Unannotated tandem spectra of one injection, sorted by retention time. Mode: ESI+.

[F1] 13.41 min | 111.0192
[
  77.9960=0.11
  87.0028=1.00
  88.0028=0.13
  90.9452=0.03
  96.0075=0.37
  97.0076=0.13
  99.0113=0.30
  99.9484=0.06
  100.0125=0.03
  106.0138=0.04
  108.0156=0.06
]

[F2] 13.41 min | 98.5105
[
  77.9977=0.10
  86.0029=0.11
  87.0022=1.00
  90.9469=0.06
  96.0080=0.49
]

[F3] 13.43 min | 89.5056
[
  77.9975=0.20
  86.0041=0.10
  87.0027=1.00
]

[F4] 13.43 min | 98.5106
[
  77.9981=0.12
  86.0044=0.07
  87.0018=1.00
  88.0023=0.04
  88.0244=0.04
  90.9462=0.07
  95.0141=0.06
  96.0071=0.54
  97.0088=0.10
]

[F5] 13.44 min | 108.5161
[
  76.9991=0.04
  77.9961=0.32
  82.9964=0.03
  86.0053=0.19
  87.0022=1.00
  90.8932=0.06
  95.0119=0.04
  96.0070=0.63
  97.9540=0.03
  99.0151=0.04
  99.9514=0.06
  105.0111=0.06
]

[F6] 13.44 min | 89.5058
[
  77.9969=0.14
  86.0047=0.08
  87.0024=1.00
]

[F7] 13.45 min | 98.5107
[
  77.9995=0.10
  86.0070=0.09
  87.0025=1.00
  88.9505=0.06
  90.0032=0.04
  90.0167=0.04
  91.9962=0.04
  95.0109=0.04
  96.0084=0.81
]

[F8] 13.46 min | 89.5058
[
  77.9987=0.15
  86.0048=0.04
  87.0031=1.00
  88.0040=0.05
]

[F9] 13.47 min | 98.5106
[
  77.9976=0.15
  82.9960=0.06
  87.0027=1.00
  88.0058=0.07
  88.9982=0.04
  91.0014=0.04
  95.0098=0.04
  95.9256=0.04
  96.0083=0.64
  96.0873=0.05
  97.0089=0.15
]

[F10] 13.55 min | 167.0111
[
  84.9569=0.95
  85.9626=0.12
  109.0751=0.07
  111.0445=0.08
  119.9503=0.05
  125.0765=0.07
  125.9841=1.00
  143.9729=0.10
  143.9965=0.61
  145.0004=0.06
  145.9716=0.08
  149.0189=0.07
  154.9890=0.08
  162.0065=0.37
]

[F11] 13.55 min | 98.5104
[
  77.9957=0.61
  82.9931=0.18
  87.0032=1.00
  88.0003=0.19
  90.9443=0.21
  96.0070=0.67
]

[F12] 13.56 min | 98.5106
[
  77.9978=0.08
  87.0030=1.00
  87.9991=0.08
  96.0082=0.48
]

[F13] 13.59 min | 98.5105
[
  77.9976=0.42
  87.0041=0.93
  88.0055=0.09
  96.0070=1.00
]

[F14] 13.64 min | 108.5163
[
  82.9945=0.15
  86.0144=0.25
  87.0027=1.00
  99.9473=0.16
]

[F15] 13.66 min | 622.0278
[
  143.9982=0.07
  146.0529=0.11
  201.0362=0.11
  241.7882=0.09
  268.9230=0.08
  282.9137=0.11
  292.9312=0.07
  294.9322=0.13
  311.0294=0.13
  320.9394=0.11
  331.9546=0.11
  349.9561=0.07
  369.9754=0.10
  383.6907=0.07
  393.9670=0.07
  396.7364=0.14
  415.9877=0.09
  424.6950=0.12
  433.9953=0.11
  491.9035=0.12
  504.7607=0.16
  530.7039=0.08
  540.0123=0.10
  540.0414=0.08
  554.5825=0.09
  555.6193=0.07
  558.0103=0.13
  622.0265=1.00
]

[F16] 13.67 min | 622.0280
[
  185.0431=0.08
  190.9786=0.11
  194.0898=0.08
  227.9356=0.08
  230.9572=0.13
  244.1042=0.10
  252.9242=0.09
  269.9365=0.08
  270.9852=0.08
  287.9460=0.12
  287.9715=0.08
  289.9405=0.14
  296.7481=0.12
  297.8401=0.09
  334.0079=0.07
  349.9650=0.09
  373.9554=0.08
  378.9470=0.08
  433.9266=0.11
  463.4215=0.11
  475.9838=0.07
  492.9675=0.08
  503.7529=0.08
  509.7791=0.07
  539.9567=0.10
  539.9993=0.17
  558.0174=0.14
  622.0264=1.00
]

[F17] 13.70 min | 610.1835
[
  150.0392=0.08
  167.0499=0.20
  168.0625=0.07
  202.8888=0.07
  221.0833=0.07
  227.0466=0.08
  239.0913=0.28
  240.0912=0.11
  265.0190=0.11
  266.9969=0.18
  268.9953=0.09
  281.0485=0.26
  285.0116=0.29
  285.9988=0.07
  299.0594=0.18
  300.0579=0.10
  301.0570=0.13
  344.9706=0.07
  355.0671=0.65
  356.0680=0.18
  357.0714=0.11
  371.0990=0.12
  400.9818=0.11
  404.9609=0.07
  419.0009=0.08
  419.9863=0.10
  579.1236=0.08
  610.1832=1.00
]

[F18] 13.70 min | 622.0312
[
  132.9924=0.07
  228.9752=0.06
  245.9346=0.07
  247.9260=0.06
  269.9321=0.06
  289.8940=0.08
  290.9291=0.06
  308.9331=0.05
  316.9325=0.06
  318.9930=0.05
  328.8136=0.05
  332.9391=0.08
  333.9309=0.09
  374.9540=0.06
  380.7569=0.07
  381.3588=0.05
  393.9592=0.06
  426.7119=0.05
  455.9822=0.14
  477.9821=0.06
  498.0018=0.07
  513.8179=0.06
  520.9284=0.06
  538.7261=0.07
  540.0053=0.14
  542.9022=0.08
  578.7087=0.06
  622.0237=1.00
]

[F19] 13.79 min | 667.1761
[
  148.0536=0.10
  149.0441=0.07
  181.0798=0.07
  221.0969=0.17
  225.0379=0.14
  239.0948=0.15
  241.0846=0.11
  258.8317=0.07
  281.0489=0.09
  312.9319=0.07
  324.9747=0.10
  342.8940=0.09
  355.0680=0.30
  356.0695=0.07
  357.0537=0.12
  359.0321=0.34
  360.0175=0.21
  373.0743=0.09
  415.0350=0.08
  418.9929=0.13
  429.0864=1.00
  430.0950=0.34
  431.0871=0.43
  432.0919=0.10
  445.0765=0.07
  491.7959=0.08
  506.4546=0.10
  640.3298=0.08
]

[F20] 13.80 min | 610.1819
[
  149.0445=0.12
  221.0814=0.13
  239.0932=0.20
  266.9967=0.10
  281.0543=0.05
  285.0087=0.24
  299.0651=0.24
  300.0692=0.06
  355.0673=0.51
  356.0746=0.26
  356.1171=0.05
  357.0616=0.07
  358.0680=0.05
  373.0248=0.05
  373.0886=0.05
  374.0748=0.05
  400.9765=0.09
  401.9824=0.06
  402.9884=0.11
  415.0318=0.09
  416.0271=0.05
  418.9993=0.09
  419.9917=0.06
  420.9985=0.07
  483.7710=0.05
  489.0611=0.05
  577.1186=0.11
  610.1844=1.00
]

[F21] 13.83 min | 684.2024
[
  147.0649=0.11
  149.0437=0.20
  167.0507=0.11
  221.0885=0.10
  225.0438=0.46
  239.0916=0.33
  266.9997=0.10
  268.0006=0.08
  281.0486=0.06
  285.0078=0.18
  299.0599=0.28
  324.9831=0.06
  327.9622=0.07
  341.0117=0.15
  343.9919=0.06
  355.0676=0.26
  356.0718=0.07
  359.0280=0.60
  360.0333=0.06
  400.9909=0.11
  415.0659=0.06
  419.0012=0.06
  429.0891=0.37
  430.0864=0.31
  431.0956=0.17
  432.1027=0.07
  475.0024=0.07
  684.2015=1.00
]

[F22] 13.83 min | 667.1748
[
  149.0412=0.20
  150.0552=0.12
  157.1084=0.08
  190.9777=0.07
  223.0548=0.07
  225.0400=0.11
  233.8825=0.08
  234.1374=0.12
  281.0516=0.11
  285.0132=0.09
  287.0128=0.07
  299.0559=0.07
  313.1133=0.11
  341.0155=0.11
  341.0489=0.07
  342.0172=0.10
  344.9780=0.07
  355.0697=0.33
  356.0601=0.10
  359.0349=0.29
  360.0280=0.25
  365.9543=0.13
  413.9765=0.07
  429.0891=1.00
  430.0990=0.22
  431.0914=0.23
  432.1082=0.07
  437.7765=0.08
]

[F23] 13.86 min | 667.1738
[
  209.0494=0.14
  221.0912=0.23
  225.0373=0.15
  227.0367=0.12
  239.0940=0.36
  262.9155=0.09
  266.9950=0.11
  268.9754=0.11
  281.0427=0.09
  285.0142=0.16
  299.0569=0.14
  324.9363=0.09
  324.9807=0.11
  341.0099=0.15
  355.0671=0.61
  359.0268=0.33
  360.0218=0.23
  371.0995=0.11
  403.9748=0.11
  418.9996=0.33
  429.0885=1.00
  430.0936=0.49
  431.0826=0.21
  432.0814=0.12
  491.0464=0.12
  504.0101=0.09
  506.5977=0.09
  580.7119=0.13
]

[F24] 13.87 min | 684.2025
[
  147.0655=0.10
  149.0434=0.15
  167.0537=0.19
  207.0242=0.12
  221.0830=0.42
  225.0421=0.38
  226.0547=0.08
  227.0369=0.09
  239.0955=0.34
  266.9967=0.14
  281.0481=0.27
  283.0303=0.08
  285.0004=0.10
  287.0096=0.08
  299.0602=0.19
  300.0652=0.08
  355.0686=0.32
  356.0673=0.07
  359.0226=0.24
  360.0196=0.09
  400.9860=0.07
  418.9962=0.08
  429.0891=0.47
  430.0866=0.22
  431.0994=0.10
  432.0920=0.15
  652.1374=0.07
  684.2028=1.00
]

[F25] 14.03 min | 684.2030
[
  147.0635=0.12
  149.0435=0.26
  150.0416=0.07
  207.0327=0.09
  209.0095=0.10
  225.0374=0.27
  239.0937=0.16
  241.0918=0.07
  266.9972=0.07
  285.0042=0.19
  286.0093=0.06
  299.0627=0.13
  326.9792=0.07
  341.0110=0.17
  342.0241=0.11
  355.0681=0.36
  356.0713=0.17
  357.0648=0.06
  359.0312=0.30
  360.0206=0.07
  369.1731=0.06
  429.0887=0.57
  430.0857=0.32
  431.0888=0.15
  434.9813=0.06
  563.0712=0.06
  653.1553=0.06
  684.2001=1.00
]

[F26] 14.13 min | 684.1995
[
  81.0269=0.14
  91.0583=0.23
  147.0625=0.33
  149.0421=0.50
  150.0453=0.12
  167.0537=0.36
  207.0313=0.29
  225.0448=0.42
  239.0944=0.38
  268.9851=0.14
  281.0473=0.28
  285.0094=0.35
  290.8920=0.14
  292.9739=0.19
  299.0653=0.40
  344.9822=0.16
  355.0629=0.67
  356.0518=0.26
  357.0627=0.17
  359.0263=0.82
  360.0257=0.25
  371.0977=0.15
  388.2154=0.13
  429.0875=0.79
  430.0954=0.33
  431.0858=0.24
  651.1490=0.13
  684.2036=1.00
]

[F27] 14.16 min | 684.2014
[
  147.0628=0.14
  167.0522=0.08
  191.0030=0.10
  221.0802=0.19
  225.0423=0.19
  226.0385=0.11
  227.0387=0.08
  239.0905=0.15
  268.9780=0.08
  285.0058=0.11
  300.0672=0.05
  314.1153=0.06
  341.0211=0.10
  343.0124=0.06
  355.0679=0.25
  356.0668=0.11
  357.0566=0.07
  359.0325=0.22
  360.0280=0.14
  371.1036=0.07
  400.9822=0.10
  418.9908=0.07
  429.0919=0.49
  430.0876=0.28
  431.0638=0.08
  432.0904=0.07
  612.8110=0.08
  684.2029=1.00
]

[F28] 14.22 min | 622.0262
[
  125.9901=0.04
  182.9709=0.04
  208.9256=0.04
  210.9150=0.05
  212.9177=0.06
  243.9441=0.03
  247.9465=0.05
  252.9253=0.04
  267.9378=0.04
  288.9358=0.04
  289.9413=0.06
  292.9289=0.06
  309.9472=0.04
  348.9109=0.03
  378.8785=0.07
  413.9673=0.10
  424.9523=0.04
  431.8109=0.04
  458.9512=0.04
  461.2856=0.04
  476.0058=0.06
  477.9821=0.03
  480.4911=0.05
  528.6823=0.07
  541.0071=0.04
  558.0222=0.05
  573.6639=0.03
  622.0303=1.00
]

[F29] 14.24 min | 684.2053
[
  147.0619=0.07
  149.0442=0.25
  167.0584=0.11
  221.0733=0.08
  225.0255=0.07
  225.0429=0.19
  239.0918=0.22
  240.0830=0.08
  241.0866=0.07
  281.0516=0.08
  285.0078=0.23
  299.0580=0.23
  341.0092=0.16
  343.0221=0.11
  355.0701=0.34
  356.0717=0.08
  357.0793=0.08
  359.0282=0.29
  360.0150=0.13
  361.0282=0.12
  370.9729=0.08
  400.9903=0.11
  418.9973=0.15
  429.0898=0.46
  430.0897=0.28
  431.0862=0.13
  497.2156=0.07
  684.2015=1.00
]

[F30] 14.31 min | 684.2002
[
  149.0412=0.16
  150.0380=0.13
  208.0281=0.10
  221.0699=0.12
  223.0661=0.09
  225.0379=0.13
  226.0402=0.09
  239.0959=0.54
  240.0917=0.19
  266.9931=0.18
  285.0200=0.10
  286.9965=0.18
  324.8978=0.09
  341.0152=0.12
  347.9893=0.11
  355.0664=0.54
  356.0757=0.24
  359.0294=0.76
  360.0284=0.30
  373.1002=0.15
  400.9777=0.10
  418.9948=0.30
  429.0854=0.98
  430.0867=0.32
  433.9109=0.13
  476.0335=0.13
  651.1366=0.13
  684.2020=1.00
]

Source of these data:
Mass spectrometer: maXis
Study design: Standards and controls accompanying a study of the metabolome of Belizean sediment. The runs include pure compound standards, a resin blank and sediment extracts made with different solvents.
Run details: material: monactin; method: maXis; run type: standard
Dataset: Standards and Controls Relating to Belizean Sediment Metabolome Analysis
Keywords: Sediment metabolome
